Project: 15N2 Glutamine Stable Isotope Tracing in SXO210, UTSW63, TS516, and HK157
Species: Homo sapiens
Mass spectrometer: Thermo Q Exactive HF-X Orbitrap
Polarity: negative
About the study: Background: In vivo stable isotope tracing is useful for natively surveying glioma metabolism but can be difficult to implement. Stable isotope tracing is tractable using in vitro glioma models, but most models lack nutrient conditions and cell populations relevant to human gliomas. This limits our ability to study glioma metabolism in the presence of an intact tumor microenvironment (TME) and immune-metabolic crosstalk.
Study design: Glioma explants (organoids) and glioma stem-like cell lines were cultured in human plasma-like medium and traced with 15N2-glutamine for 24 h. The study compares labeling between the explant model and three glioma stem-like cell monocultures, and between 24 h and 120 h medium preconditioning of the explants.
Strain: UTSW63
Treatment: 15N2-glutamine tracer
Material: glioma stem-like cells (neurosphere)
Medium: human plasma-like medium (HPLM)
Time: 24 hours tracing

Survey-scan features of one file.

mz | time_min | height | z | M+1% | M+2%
76.970 | 10.40 | 1.7e5 | - | - | -
155.010 | 10.40 | 2.7e4 | - | - | -
111.937 | 10.40 | 2.7e4 | - | - | -
138.970 | 10.42 | 3.3e5 | - | - | -
90.010 | 10.44 | 2.9e4 | - | - | -
186.933 | 10.46 | 3.4e4 | - | - | -
225.007 | 10.46 | 2.9e4 | - | - | -
235.953 | 10.48 | 1.7e5 | - | - | -
233.924 | 10.48 | 8.1e4 | - | - | -
156.944 | 10.48 | 5.0e4 | - | - | -
127.001 | 10.48 | 4.0e4 | - | - | -
318.864 | 10.48 | 3.3e4 | - | - | -
93.009 | 10.48 | 3.1e4 | - | - | -
287.911 | 10.48 | 2.8e4 | - | - | -
275.935 | 10.48 | 2.8e4 | - | - | -
168.994 | 10.48 | 2.7e4 | - | - | -
362.906 | 10.50 | 5.2e4 | - | - | -
172.953 | 10.50 | 3.5e4 | - | - | -
148.015 | 10.50 | 2.9e4 | - | - | -
114.980 | 10.52 | 1.1e5 | - | - | -
92.928 | 10.52 | 3.8e4 | - | - | -
132.946 | 10.52 | 3.1e4 | - | - | -
328.058 | 10.52 | 3.1e4 | - | - | -
109.004 | 10.54 | 5.2e5 | - | - | -
185.010 | 10.54 | 3.7e5 | - | - | -
242.051 | 10.54 | 6.5e4 | - | - | -
95.986 | 10.54 | 3.7e4 | - | - | -
369.005 | 10.54 | 3.5e4 | - | - | -
144.030 | 10.54 | 2.9e4 | - | - | -
88.048 | 10.54 | 2.7e4 | - | - | -
119.011 | 10.56 | 4.3e4 | - | - | -
164.979 | 10.56 | 2.9e4 | - | - | -
236.918 | 10.58 | 1.1e5 | - | - | -
194.939 | 10.58 | 4.1e4 | - | - | -
232.924 | 10.60 | 5.1e5 | - | - | -
173.957 | 10.60 | 3.3e5 | 1 | 15 | -
234.921 | 10.60 | 5.3e4 | - | - | -
418.901 | 10.60 | 4.4e4 | - | - | -
342.882 | 10.60 | 3.2e4 | - | - | -
166.054 | 10.62 | 3.3e5 | - | - | -
71.014 | 10.62 | 1.1e5 | - | - | -
254.961 | 10.62 | 1.1e5 | - | - | -
178.934 | 10.62 | 4.2e4 | - | - | -
113.061 | 10.62 | 3.9e4 | - | - | -
260.879 | 10.62 | 3.2e4 | - | - | -
166.975 | 10.62 | 3.1e4 | - | - | -
396.865 | 10.62 | 2.8e4 | - | - | -
154.062 | 10.62 | 2.8e4 | - | - | -
98.949 | 10.62 | 2.7e4 | - | - | -
114.936 | 10.64 | 1.4e5 | - | - | -
356.898 | 10.64 | 5.3e4 | - | - | -
182.988 | 10.64 | 3.2e4 | - | - | -
220.944 | 10.66 | 2.4e5 | - | - | -
73.041 | 10.66 | 3.1e4 | - | - | -
334.895 | 10.66 | 2.9e4 | - | - | -
281.972 | 10.66 | 2.8e4 | - | - | -
345.015 | 10.66 | 2.8e4 | - | - | -
292.891 | 10.70 | 9.5e4 | - | - | -
310.902 | 10.70 | 5.8e4 | - | - | -
251.961 | 10.70 | 4.5e4 | - | - | -
141.020 | 10.70 | 3.8e4 | - | - | -
205.052 | 10.70 | 3.7e4 | - | - | -
286.912 | 10.71 | 1.4e5 | - | - | -
153.017 | 10.71 | 3.0e4 | - | - | -
135.030 | 10.71 | 2.9e4 | - | - | -
368.976 | 10.71 | 2.8e4 | - | - | -
76.970 | 10.73 | 2.1e5 | - | - | -
482.961 | 10.73 | 9.1e4 | - | - | -
192.955 | 10.73 | 5.8e4 | - | - | -
212.016 | 10.73 | 3.2e4 | - | - | -
155.947 | 10.75 | 8.7e4 | - | - | -
119.059 | 10.75 | 4.8e4 | - | - | -
181.072 | 10.77 | 3.8e4 | - | - | -
113.035 | 10.77 | 2.8e4 | - | - | -
564.951 | 10.77 | 2.8e4 | - | - | -
160.015 | 10.79 | 5.5e4 | - | - | -
278.986 | 10.79 | 3.2e4 | - | - | -
72.009 | 10.81 | 3.1e4 | - | - | -
133.004 | 10.81 | 2.9e4 | - | - | -
466.896 | 10.81 | 2.9e4 | - | - | -
270.935 | 10.81 | 2.8e4 | - | - | -
408.891 | 10.81 | 2.7e4 | - | - | -
352.945 | 10.81 | 2.7e4 | - | - | -
178.903 | 10.83 | 5.2e4 | - | - | -
292.946 | 10.83 | 4.6e4 | - | - | -
101.042 | 10.83 | 3.6e4 | - | - | -
280.903 | 10.83 | 3.3e4 | - | - | -
159.030 | 10.83 | 2.9e4 | - | - | -
164.010 | 10.85 | 5.8e5 | - | - | -
111.009 | 10.85 | 1.9e5 | - | - | -
384.893 | 10.85 | 5.1e4 | - | - | -
172.953 | 10.85 | 4.6e4 | - | - | -
268.901 | 10.87 | 2.7e4 | - | - | -
295.004 | 10.87 | 2.7e4 | - | - | -
222.936 | 10.87 | 2.7e4 | - | - | -
147.030 | 10.89 | 6.9e4 | - | - | -
368.919 | 10.89 | 5.4e4 | - | - | -
162.960 | 10.89 | 5.0e4 | - | - | -
138.984 | 10.89 | 4.9e4 | - | - | -
132.946 | 10.89 | 3.7e4 | - | - | -
244.905 | 10.89 | 3.1e4 | - | - | -
189.040 | 10.89 | 3.0e4 | - | - | -
129.038 | 10.89 | 2.8e4 | - | - | -
181.009 | 10.91 | 3.6e5 | - | - | -
217.029 | 10.91 | 2.8e5 | - | - | -
116.972 | 10.91 | 2.1e5 | - | - | -
124.007 | 10.91 | 8.3e4 | - | - | -
238.910 | 10.91 | 3.9e4 | - | - | -
294.993 | 10.91 | 3.6e4 | - | - | -
193.026 | 10.91 | 3.3e4 | - | - | -
92.928 | 10.91 | 3.0e4 | - | - | -
360.989 | 10.91 | 2.9e4 | - | - | -
158.126 | 10.91 | 2.8e4 | - | - | -
136.999 | 10.93 | 5.3e5 | - | - | -
124.999 | 10.93 | 4.2e5 | - | - | -
154.965 | 10.93 | 2.1e5 | - | - | -
129.019 | 10.93 | 1.5e5 | - | - | -
85.029 | 10.93 | 8.9e4 | - | - | -
318.921 | 10.93 | 8.3e4 | - | - | -
273.010 | 10.93 | 3.4e4 | - | - | -
89.043 | 10.93 | 2.7e4 | - | - | -
115.015 | 10.93 | 2.7e4 | - | - | -
209.030 | 10.93 | 2.6e4 | - | - | -
248.057 | 10.95 | 4.2e4 | - | - | -
172.953 | 10.95 | 4.0e4 | - | - | -
168.999 | 10.95 | 3.7e4 | - | - | -
438.900 | 10.95 | 3.3e4 | - | - | -
240.870 | 10.97 | 4.3e5 | - | - | -
313.931 | 10.97 | 9.2e4 | - | - | -
119.059 | 10.97 | 5.9e4 | - | - | -
99.009 | 10.97 | 5.8e4 | - | - | -
173.000 | 10.97 | 4.9e4 | - | - | -
157.050 | 10.97 | 3.9e4 | - | - | -
510.876 | 10.97 | 3.2e4 | - | - | -
234.976 | 10.97 | 3.0e4 | - | - | -
358.880 | 10.97 | 2.7e4 | - | - | -
204.970 | 11.01 | 1.8e5 | - | - | -
94.964 | 11.01 | 4.1e4 | - | - | -
73.031 | 11.01 | 3.3e4 | - | - | -
140.986 | 11.03 | 5.8e4 | - | - | -
274.947 | 11.03 | 3.1e4 | - | - | -
121.039 | 11.03 | 3.1e4 | - | - | -
185.154 | 11.03 | 3.0e4 | - | - | -
269.212 | 11.03 | 2.9e4 | - | - | -
116.905 | 11.03 | 2.7e4 | - | - | -
304.078 | 11.05 | 1.0e5 | - | - | -
288.909 | 11.05 | 7.0e4 | - | - | -
286.068 | 11.05 | 5.0e4 | - | - | -
305.075 | 11.05 | 3.1e4 | - | - | -
114.056 | 11.05 | 3.1e4 | - | - | -
313.052 | 11.05 | 2.8e4 | - | - | -
162.893 | 11.07 | 5.4e5 | - | - | -
159.894 | 11.07 | 3.3e5 | - | - | -
156.894 | 11.07 | 2.8e5 | - | - | -
164.895 | 11.07 | 2.2e5 | - | - | -
316.847 | 11.07 | 1.9e5 | - | - | -
315.848 | 11.07 | 1.5e5 | - | - | -
320.850 | 11.07 | 9.8e4 | - | - | -
241.870 | 11.07 | 8.0e4 | - | - | -
243.872 | 11.07 | 3.8e4 | - | - | -
175.024 | 11.07 | 3.6e4 | - | - | -
322.873 | 11.07 | 3.4e4 | - | - | -
160.892 | 11.09 | 3.6e5 | - | - | -
318.848 | 11.09 | 2.7e5 | - | - | -
161.894 | 11.09 | 1.9e5 | - | - | -
158.893 | 11.09 | 1.8e5 | - | - | -
312.849 | 11.09 | 1.7e5 | - | - | -
317.848 | 11.09 | 9.5e4 | - | - | -
314.848 | 11.09 | 9.0e4 | - | - | -
235.871 | 11.09 | 5.4e4 | - | - | -
204.904 | 11.09 | 4.0e4 | - | - | -
116.983 | 11.09 | 3.3e4 | - | - | -
344.855 | 11.11 | 3.3e4 | - | - | -
76.970 | 11.14 | 2.0e5 | - | - | -
141.048 | 11.14 | 6.0e4 | - | - | -
94.998 | 11.14 | 3.9e4 | - | - | -
374.920 | 11.14 | 3.6e4 | - | - | -
141.020 | 11.14 | 3.3e4 | - | - | -
129.030 | 11.14 | 3.3e4 | - | - | -
136.999 | 11.18 | 5.8e5 | - | - | -
282.957 | 11.18 | 4.2e4 | - | - | -
384.951 | 11.22 | 6.0e4 | - | - | -
155.038 | 11.22 | 4.0e4 | - | - | -
112.051 | 11.22 | 3.0e4 | - | - | -
450.922 | 11.22 | 2.7e4 | - | - | -
116.952 | 11.24 | 6.5e4 | - | - | -
224.804 | 11.24 | 6.4e4 | - | - | -
263.012 | 11.24 | 5.4e4 | - | - | -
138.002 | 11.24 | 3.0e4 | - | - | -
135.945 | 11.26 | 5.6e5 | - | - | -
96.977 | 11.26 | 5.3e4 | - | - | -
213.186 | 11.26 | 3.0e4 | - | - | -
196.065 | 11.26 | 2.7e4 | - | - | -
240.904 | 11.26 | 2.7e4 | - | - | -
211.931 | 11.26 | 2.7e4 | - | - | -
276.943 | 11.28 | 3.9e4 | - | - | -
269.212 | 11.28 | 2.8e4 | - | - | -
194.900 | 11.30 | 3.6e4 | - | - | -
180.005 | 11.30 | 3.4e4 | - | - | -
534.887 | 11.30 | 3.0e4 | - | - | -
125.024 | 11.30 | 2.8e4 | - | - | -
117.019 | 11.32 | 2.4e5 | - | - | -
102.064 | 11.32 | 1.2e5 | - | - | -
302.890 | 11.32 | 8.4e4 | - | - | -
164.035 | 11.32 | 3.8e4 | - | - | -
158.970 | 11.34 | 1.1e5 | - | - | -
286.973 | 11.34 | 7.9e4 | - | - | -
168.949 | 11.34 | 4.4e4 | - | - | -
101.042 | 11.34 | 4.1e4 | - | - | -
73.018 | 11.34 | 3.8e4 | - | - | -
211.964 | 11.34 | 3.6e4 | - | - | -
326.909 | 11.34 | 3.2e4 | - | - | -
213.005 | 11.36 | 1.2e5 | - | - | -
550.861 | 11.36 | 3.0e4 | - | - | -
314.927 | 11.36 | 2.7e4 | - | - | -
98.949 | 11.36 | 2.7e4 | - | - | -
135.945 | 11.38 | 5.8e5 | - | - | -
128.010 | 11.40 | 1.7e5 | - | - | -
302.947 | 11.40 | 1.2e5 | - | - | -
143.107 | 11.40 | 8.9e4 | - | - | -
194.909 | 11.40 | 6.3e4 | - | - | -
74.033 | 11.40 | 4.6e4 | - | - | -
297.153 | 11.40 | 3.4e4 | - | - | -
342.882 | 11.40 | 3.3e4 | - | - | -
96.977 | 11.42 | 6.4e4 | - | - | -
402.995 | 11.42 | 4.9e4 | - | - | -
335.902 | 11.42 | 3.5e4 | - | - | -
378.879 | 11.44 | 4.1e4 | - | - | -
173.082 | 11.44 | 3.0e4 | - | - | -
579.027 | 11.46 | 2.0e5 | 1 | 14 | -
178.972 | 11.46 | 7.1e4 | - | - | -
169.030 | 11.46 | 4.6e4 | - | - | -
289.009 | 11.46 | 4.5e4 | - | - | -
73.041 | 11.46 | 4.1e4 | - | - | -
114.056 | 11.46 | 2.9e4 | - | - | -
622.991 | 11.46 | 2.9e4 | - | - | -
638.965 | 11.46 | 2.7e4 | - | - | -
146.966 | 11.48 | 7.0e4 | - | - | -
236.992 | 11.48 | 4.5e4 | - | - | -
601.009 | 11.48 | 4.0e4 | - | - | -
358.946 | 11.48 | 2.9e4 | - | - | -
109.004 | 11.50 | 3.8e5 | - | - | -
202.907 | 11.50 | 2.9e4 | - | - | -
148.015 | 11.50 | 2.9e4 | - | - | -
194.956 | 11.52 | 8.3e4 | - | - | -
116.906 | 11.52 | 6.0e4 | - | - | -
141.048 | 11.52 | 5.6e4 | - | - | -
155.037 | 11.52 | 4.0e4 | - | - | -
119.011 | 11.52 | 3.3e4 | - | - | -
222.942 | 11.52 | 2.8e4 | - | - | -
98.949 | 11.54 | 2.7e4 | - | - | -
194.900 | 11.55 | 5.4e4 | - | - | -
141.013 | 11.55 | 4.5e4 | - | - | -
121.004 | 11.55 | 2.9e4 | - | - | -
76.970 | 11.57 | 1.8e5 | - | - | -
194.910 | 11.59 | 1.2e5 | - | - | -
96.977 | 11.59 | 5.2e4 | - | - | -
176.983 | 11.59 | 4.8e4 | - | - | -
101.042 | 11.59 | 4.1e4 | - | - | -
94.963 | 11.59 | 3.8e4 | - | - | -
233.978 | 11.59 | 3.7e4 | - | - | -
181.016 | 11.61 | 8.2e4 | - | - | -
140.986 | 11.61 | 6.4e4 | - | - | -
270.942 | 11.61 | 5.6e4 | - | - | -
251.032 | 11.61 | 4.3e4 | - | - | -
99.020 | 11.61 | 2.9e4 | - | - | -
140.012 | 11.61 | 2.7e4 | - | - | -
286.916 | 11.63 | 1.0e5 | - | - | -
153.017 | 11.63 | 2.9e4 | - | - | -
410.987 | 11.63 | 2.7e4 | - | - | -
73.041 | 11.65 | 3.9e4 | - | - | -
141.020 | 11.65 | 3.8e4 | - | - | -
314.928 | 11.65 | 3.1e4 | - | - | -
133.004 | 11.65 | 3.0e4 | - | - | -
132.923 | 11.67 | 7.6e4 | - | - | -
101.079 | 11.67 | 4.0e4 | - | - | -
173.000 | 11.67 | 4.0e4 | - | - | -
94.998 | 11.67 | 3.4e4 | - | - | -
454.873 | 11.67 | 2.9e4 | - | - | -
261.036 | 11.67 | 2.8e4 | - | - | -
164.978 | 11.67 | 2.7e4 | - | - | -
241.039 | 11.67 | 2.6e4 | - | - | -
262.955 | 11.69 | 2.1e5 | - | - | -
131.082 | 11.69 | 9.4e4 | - | - | -
141.013 | 11.69 | 5.5e4 | - | - | -
164.035 | 11.69 | 3.1e4 | - | - | -
101.025 | 11.71 | 3.4e5 | - | - | -
154.966 | 11.71 | 3.7e4 | - | - | -
440.883 | 11.71 | 3.7e4 | - | - | -
180.005 | 11.71 | 3.1e4 | - | - | -
181.071 | 11.71 | 3.1e4 | - | - | -
173.056 | 11.71 | 3.0e4 | - | - | -
99.045 | 11.71 | 3.0e4 | - | - | -
96.977 | 11.73 | 5.0e4 | - | - | -
428.837 | 11.73 | 4.3e4 | - | - | -
328.984 | 11.75 | 8.0e4 | - | - | -
213.085 | 11.75 | 4.8e4 | - | - | -
141.020 | 11.75 | 3.5e4 | - | - | -
270.935 | 11.75 | 3.5e4 | - | - | -
510.876 | 11.75 | 3.3e4 | - | - | -
282.915 | 11.75 | 3.3e4 | - | - | -
298.931 | 11.77 | 5.2e4 | - | - | -
400.924 | 11.77 | 3.8e4 | - | - | -
318.864 | 11.77 | 3.4e4 | - | - | -
119.947 | 11.77 | 3.3e4 | - | - | -
224.930 | 11.77 | 2.7e4 | - | - | -
199.134 | 11.77 | 2.7e4 | - | - | -
119.037 | 11.79 | 5.2e4 | - | - | -
244.982 | 11.79 | 2.8e4 | - | - | -
176.010 | 11.81 | 3.2e4 | - | - | -
352.945 | 11.81 | 3.0e4 | - | - | -
236.861 | 11.81 | 2.8e4 | - | - | -
344.958 | 11.83 | 1.1e5 | - | - | -
126.905 | 11.83 | 2.7e4 | - | - | -
336.910 | 11.83 | 2.6e4 | - | - | -
538.860 | 11.85 | 3.8e4 | - | - | -
118.004 | 11.85 | 3.2e4 | - | - | -
454.873 | 11.85 | 3.0e4 | - | - | -
120.035 | 11.85 | 2.9e4 | - | - | -
119.010 | 11.87 | 6.0e4 | - | - | -
269.212 | 11.87 | 2.8e4 | - | - | -
116.921 | 11.87 | 2.8e4 | - | - | -
194.911 | 11.89 | 6.3e4 | - | - | -
89.026 | 11.89 | 4.3e4 | - | - | -
142.929 | 11.89 | 3.4e4 | - | - | -
141.020 | 11.89 | 3.4e4 | - | - | -
94.997 | 11.89 | 3.3e4 | - | - | -
345.015 | 11.89 | 3.3e4 | - | - | -
99.006 | 11.91 | 5.7e5 | - | - | -
273.883 | 11.92 | 3.9e5 | 1 | 13 | -
178.972 | 11.92 | 7.3e4 | - | - | -
135.045 | 11.92 | 4.8e4 | - | - | -
155.037 | 11.92 | 4.3e4 | - | - | -
350.860 | 11.94 | 2.4e5 | - | - | -
143.991 | 11.94 | 6.5e4 | - | - | -
360.932 | 11.94 | 5.4e4 | - | - | -
138.910 | 11.94 | 5.4e4 | - | - | -
132.982 | 11.94 | 4.2e4 | - | - | -
426.961 | 11.94 | 3.9e4 | - | - | -
428.837 | 11.94 | 3.6e4 | - | - | -
99.020 | 11.94 | 3.2e4 | - | - | -
194.957 | 11.96 | 1.4e5 | - | - | -
118.932 | 11.96 | 9.4e4 | - | - | -
194.901 | 11.96 | 9.2e4 | - | - | -
216.853 | 11.96 | 5.2e4 | - | - | -
154.966 | 11.96 | 3.9e4 | - | - | -
211.964 | 11.96 | 3.5e4 | - | - | -
260.917 | 11.96 | 3.0e4 | - | - | -
159.030 | 11.96 | 2.8e4 | - | - | -
116.905 | 11.98 | 2.1e5 | - | - | -
159.066 | 11.98 | 4.6e4 | - | - | -
442.935 | 11.98 | 3.5e4 | - | - | -
184.984 | 11.98 | 2.8e4 | - | - | -
114.934 | 12.00 | 5.6e5 | - | - | -
196.902 | 12.00 | 2.5e5 | - | - | -
136.891 | 12.00 | 1.4e5 | - | - | -
274.880 | 12.00 | 1.3e5 | 1 | 16 | -
278.981 | 12.00 | 1.3e5 | - | - | -
99.926 | 12.00 | 1.1e5 | - | - | -
270.888 | 12.00 | 9.4e4 | - | - | -
168.949 | 12.00 | 4.5e4 | - | - | -
368.976 | 12.00 | 4.1e4 | - | - | -
121.039 | 12.00 | 3.3e4 | - | - | -
93.009 | 12.00 | 2.9e4 | - | - | -
466.896 | 12.00 | 2.8e4 | - | - | -
134.894 | 12.02 | 5.5e5 | - | - | -
316.890 | 12.02 | 8.8e4 | - | - | -
135.894 | 12.02 | 4.9e4 | - | - | -
220.913 | 12.02 | 4.5e4 | - | - | -
157.999 | 12.02 | 3.8e4 | - | - | -
334.895 | 12.02 | 3.7e4 | - | - | -
193.911 | 12.02 | 3.6e4 | - | - | -
72.009 | 12.02 | 3.1e4 | - | - | -
290.893 | 12.02 | 2.9e4 | - | - | -
176.895 | 12.04 | 8.6e4 | - | - | -
236.887 | 12.04 | 5.8e4 | - | - | -
300.891 | 12.04 | 3.2e4 | - | - | -
214.926 | 12.04 | 2.8e4 | - | - | -
196.904 | 12.06 | 2.0e5 | - | - | -
194.956 | 12.06 | 1.6e5 | - | - | -
196.910 | 12.06 | 1.4e5 | - | - | -
116.926 | 12.06 | 9.2e4 | - | - | -
224.805 | 12.06 | 7.6e4 | - | - | -
195.042 | 12.06 | 3.4e4 | - | - | -
358.946 | 12.06 | 3.0e4 | - | - | -
196.064 | 12.06 | 2.9e4 | - | - | -
194.891 | 12.06 | 2.9e4 | - | - | -
390.888 | 12.06 | 2.6e4 | - | - | -
116.952 | 12.08 | 2.1e5 | - | - | -
116.935 | 12.08 | 4.1e4 | - | - | -
132.900 | 12.08 | 3.4e4 | - | - | -
209.030 | 12.08 | 3.1e4 | - | - | -
351.860 | 12.10 | 7.8e4 | - | - | -
197.903 | 12.10 | 4.9e4 | - | - | -
115.003 | 12.10 | 3.4e4 | - | - | -
392.863 | 12.10 | 3.3e4 | - | - | -
115.920 | 12.12 | 6.0e4 | - | - | -
88.048 | 12.12 | 3.7e4 | - | - | -
94.964 | 12.12 | 3.2e4 | - | - | -
213.186 | 12.12 | 3.1e4 | - | - | -
